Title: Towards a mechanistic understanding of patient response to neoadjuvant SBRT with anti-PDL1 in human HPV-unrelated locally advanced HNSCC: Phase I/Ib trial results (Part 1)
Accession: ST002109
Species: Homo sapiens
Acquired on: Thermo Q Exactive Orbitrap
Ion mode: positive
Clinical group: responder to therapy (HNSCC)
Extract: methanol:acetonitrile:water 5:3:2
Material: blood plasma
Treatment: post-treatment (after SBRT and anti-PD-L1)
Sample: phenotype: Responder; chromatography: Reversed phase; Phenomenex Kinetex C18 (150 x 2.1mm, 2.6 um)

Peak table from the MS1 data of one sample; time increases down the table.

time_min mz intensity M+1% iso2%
4.33 171.076 3.2e4 - -
4.33 195.102 2.6e4 - -
4.34 150.077 2.3e4 - -
4.35 112.520 4.0e4 - -
4.35 287.149 2.3e4 - -
4.36 129.074 2.3e4 - -
4.36 367.991 2.8e4 - -
4.37 170.985 2.7e4 - -
4.37 447.099 2.5e4 - -
4.38 130.077 2.4e4 - -
4.38 179.107 2.3e4 - -
4.38 99.014 1.3e5 - -
4.38 297.242 2.8e4 - -
4.38 435.170 2.6e4 - -
4.39 269.107 2.5e4 - -
4.39 207.033 2.4e4 - -
4.41 118.032 2.1e4 - -
4.42 176.030 4.4e4 - -
4.42 268.978 2.7e4 - -
4.42 253.216 2.7e4 - -
4.42 612.185 2.5e4 - -
4.42 142.967 2.2e4 - -
4.42 194.118 2.2e4 - -
4.42 150.055 2.1e4 - -
4.43 521.137 3.2e4 - -
4.44 357.066 2.4e4 - -
4.44 181.026 2.2e4 - -
4.45 331.284 2.4e4 - -
4.46 287.149 2.4e4 - -
4.46 235.092 2.0e4 - -
4.46 99.014 8.9e4 - -
4.46 73.029 2.1e4 - -
4.47 102.536 1.5e5 - -
4.47 70.041 2.3e4 - -
4.47 211.169 2.0e4 - -
4.48 112.067 2.0e4 - -
4.49 129.055 1.3e5 - -
4.49 88.113 2.8e4 - -
4.49 200.128 2.6e4 - -
4.49 131.070 2.0e4 - -
4.49 197.992 2.0e4 - -
4.50 75.101 3.2e4 - -
4.50 235.133 2.6e4 - -
4.50 337.074 2.2e4 - -
4.50 143.082 2.5e4 - -
4.50 179.107 2.4e4 - -
4.50 342.015 2.3e4 - -
4.50 200.201 2.0e4 - -
4.51 595.135 1.9e4 - -
4.52 137.071 2.5e4 - -
4.52 83.039 2.5e4 - -
4.53 129.055 1.3e5 - -
4.53 429.088 2.2e4 - -
4.53 127.058 1.9e4 - -
4.54 107.071 2.4e4 - -
4.54 129.091 2.4e4 - -
4.54 99.014 9.1e4 - -
4.56 268.978 2.2e4 - -
4.57 174.128 1.9e4 - -
4.57 130.077 2.5e4 - -
4.58 133.049 2.2e4 - -
4.59 138.986 2.0e4 - -
4.59 125.023 2.4e4 - -
4.60 129.055 1.5e5 - -
4.60 174.112 2.1e4 - -
4.61 174.991 2.1e4 - -
4.61 99.014 7.1e4 - -
4.61 381.986 2.7e4 - -
4.61 207.032 2.4e4 - -
4.61 129.074 2.3e4 - -
4.61 150.091 2.1e4 - -
4.62 112.067 2.4e4 - -
4.62 187.133 2.1e4 - -
4.62 197.117 2.0e4 - -
4.63 153.055 2.5e4 - -
4.63 159.065 2.1e4 - -
4.63 447.099 2.3e4 - -
4.65 88.113 2.1e4 - -
4.65 268.978 3.3e4 - -
4.65 510.185 2.9e4 - -
4.65 435.170 2.9e4 - -
4.65 357.066 2.7e4 - -
4.65 658.223 2.6e4 - -
4.65 113.017 2.2e4 - -
4.65 137.132 2.2e4 - -
4.65 612.162 2.1e4 - -
4.65 224.128 2.0e4 - -
4.67 538.165 2.1e4 - -
4.67 200.092 2.1e4 - -
4.67 163.965 2.0e4 - -
4.68 116.966 2.2e4 - -
4.68 76.076 2.1e4 - -
4.68 168.055 1.9e4 - -
4.68 115.029 1.7e4 - -
4.68 253.216 2.2e4 - -
4.68 595.156 2.1e4 - -
4.68 149.132 1.8e4 - -
4.69 172.169 2.4e4 - -
4.69 125.964 1.9e4 - -
4.70 331.284 2.8e4 - -
